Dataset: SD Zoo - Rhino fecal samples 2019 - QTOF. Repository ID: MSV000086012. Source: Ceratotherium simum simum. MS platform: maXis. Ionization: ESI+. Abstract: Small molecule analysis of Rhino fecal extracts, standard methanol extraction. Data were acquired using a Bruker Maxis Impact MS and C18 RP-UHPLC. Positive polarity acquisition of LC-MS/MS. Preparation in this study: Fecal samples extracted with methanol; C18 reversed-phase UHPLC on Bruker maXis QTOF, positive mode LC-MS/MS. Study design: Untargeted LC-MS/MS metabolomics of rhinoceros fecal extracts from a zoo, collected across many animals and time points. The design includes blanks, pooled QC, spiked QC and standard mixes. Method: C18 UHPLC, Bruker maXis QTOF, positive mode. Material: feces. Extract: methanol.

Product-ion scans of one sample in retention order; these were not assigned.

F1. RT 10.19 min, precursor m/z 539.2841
123.043/0.299
177.092/0.227
181.085/0.311
193.084/0.197
197.079/0.201
209.078/0.194
221.118/0.212
235.133/0.189
237.113/0.647
251.126/0.225
252.270/0.628
262.252/0.264
270.280/0.556
279.124/0.230
293.137/0.251
295.153/0.313
351.181/0.287
353.194/0.194
524.508/1.000
525.512/0.223
537.265/0.244
537.300/0.278

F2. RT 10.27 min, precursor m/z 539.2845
123.042/0.378
137.060/0.153
179.068/0.137
181.086/0.214
193.085/0.169
195.102/0.134
209.082/0.132
235.133/0.205
237.113/0.499
250.255/0.132
251.130/0.223
252.270/0.268
262.256/1.000
263.259/0.209
270.281/0.265
280.266/0.239
282.283/0.187
295.154/0.239
524.508/0.406
537.260/0.149
537.297/0.162
539.286/0.180

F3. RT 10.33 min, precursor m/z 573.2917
121.062/0.106
123.042/0.237
137.059/0.146
179.070/0.129
179.106/0.111
181.084/0.223
195.102/0.220
197.080/0.255
209.078/0.219
223.095/0.165
237.110/0.305
251.130/0.127
255.122/0.175
267.124/0.117
311.149/0.205
329.161/0.124
334.237/0.108
443.232/0.105
571.317/0.173
571.434/1.000
571.504/0.309
573.292/0.185

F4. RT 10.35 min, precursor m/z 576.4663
123.043/0.096
137.059/0.065
139.071/0.039
177.088/0.040
181.086/0.079
193.084/0.061
195.100/0.061
197.079/0.066
209.080/0.049
235.133/0.039
237.111/0.117
251.124/0.049
253.143/0.038
255.122/0.061
295.153/0.078
323.150/0.040
329.158/0.065
334.238/0.055
457.368/0.065
573.433/0.072
573.510/0.040
576.465/1.000

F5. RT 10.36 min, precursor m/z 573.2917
123.043/0.169
137.059/0.183
179.070/0.069
181.086/0.135
195.100/0.129
197.080/0.137
209.079/0.064
237.110/0.106
251.126/0.088
253.106/0.061
253.145/0.078
267.123/0.072
295.155/0.107
311.151/0.067
369.192/0.072
383.207/0.057
457.362/0.098
552.531/0.083
571.310/0.063
571.435/1.000
571.513/0.221
573.297/0.096

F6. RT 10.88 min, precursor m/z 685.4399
123.043/0.022
137.061/0.012
179.068/0.010
181.086/0.018
195.100/0.009
197.082/0.009
209.079/0.017
237.110/0.013
251.127/0.013
253.107/0.010
255.120/0.009
279.165/0.008
295.156/0.010
311.150/0.017
323.154/0.010
353.156/0.007
367.211/0.008
369.188/0.011
383.204/0.009
683.425/0.009
683.523/0.010
685.440/1.000

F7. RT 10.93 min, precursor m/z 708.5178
123.043/0.264
181.083/0.147
193.086/0.109
209.079/0.115
237.113/0.202
255.124/0.131
295.151/0.129
323.152/0.164
351.179/0.121
439.211/0.103
495.271/0.904
496.271/0.190
551.331/1.000
552.334/0.268
607.396/0.891
608.395/0.372
609.400/0.099
663.457/0.812
664.459/0.408
665.466/0.105
705.381/0.096
705.526/0.120

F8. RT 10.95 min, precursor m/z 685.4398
123.042/0.006
685.440/1.000

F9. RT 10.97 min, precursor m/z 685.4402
685.440/1.000

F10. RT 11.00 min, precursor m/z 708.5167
123.044/0.151
137.059/0.088
179.069/0.084
181.084/0.091
197.080/0.102
237.114/0.152
295.152/0.147
323.143/0.087
367.170/0.093
381.188/0.103
439.203/0.175
495.269/0.798
496.273/0.242
551.332/1.000
552.336/0.417
574.516/0.091
607.397/0.779
608.395/0.362
663.461/0.607
664.457/0.393
705.389/0.082
705.538/0.090

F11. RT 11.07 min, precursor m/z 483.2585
123.043/0.445
137.058/0.233
177.090/0.209
179.068/0.355
181.086/0.438
193.085/0.356
195.099/0.324
209.078/0.394
221.116/0.162
223.095/0.190
235.133/0.196
237.112/1.000
251.125/0.169
277.143/0.153
293.137/0.164
293.174/0.182
295.153/0.492
351.181/0.172
353.196/0.172
481.241/0.161
481.278/0.317
483.262/0.277

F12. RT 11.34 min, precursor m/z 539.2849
123.042/0.115
179.069/0.069
181.084/0.184
193.084/0.085
195.100/0.132
209.081/0.093
235.132/0.140
237.110/0.239
251.126/0.120
267.122/0.080
281.295/0.166
282.280/1.000
283.284/0.218
293.141/0.086
295.153/0.203
299.308/0.220
300.311/0.081
309.165/0.074
353.194/0.071
537.265/0.123
537.301/0.169
539.285/0.096

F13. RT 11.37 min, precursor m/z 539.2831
123.042/0.203
179.068/0.091
179.107/0.090
181.085/0.139
195.099/0.160
197.078/0.073
209.077/0.094
235.130/0.121
237.112/0.247
251.128/0.080
267.118/0.068
277.144/0.086
281.296/0.155
282.280/1.000
283.284/0.215
293.138/0.092
295.155/0.234
299.307/0.146
351.181/0.071
537.261/0.122
537.296/0.106
539.287/0.122

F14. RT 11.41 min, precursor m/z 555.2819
123.044/1.000
137.058/0.606
158.965/0.338
177.091/0.301
181.083/0.531
193.084/0.501
195.101/0.655
197.079/0.559
209.081/0.324
226.952/0.336
235.130/0.554
237.111/0.993
251.127/0.352
253.110/0.327
267.119/0.270
295.151/0.520
309.167/0.272
311.147/0.475
323.147/0.299
552.636/0.422
553.296/0.568
555.287/0.319

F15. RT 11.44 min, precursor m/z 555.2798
90.977/0.293
123.042/0.826
137.058/0.265
163.075/0.242
179.068/0.276
181.086/0.559
193.084/0.337
195.100/0.337
197.079/0.252
209.081/0.248
211.094/0.233
221.115/0.228
223.092/0.236
235.130/0.362
237.112/1.000
251.125/0.377
253.104/0.230
293.137/0.272
295.154/0.573
552.636/0.397
553.304/0.268
555.282/0.358

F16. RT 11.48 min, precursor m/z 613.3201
123.043/1.000
137.059/0.481
179.069/0.233
181.084/0.488
195.099/0.561
197.080/0.378
209.079/0.389
223.099/0.355
235.130/0.248
237.110/0.575
251.124/0.380
293.173/0.226
295.125/0.239
295.154/0.469
309.167/0.383
311.145/0.429
323.148/0.361
337.165/0.260
341.161/0.223
351.180/0.264
611.335/0.305
613.313/0.310
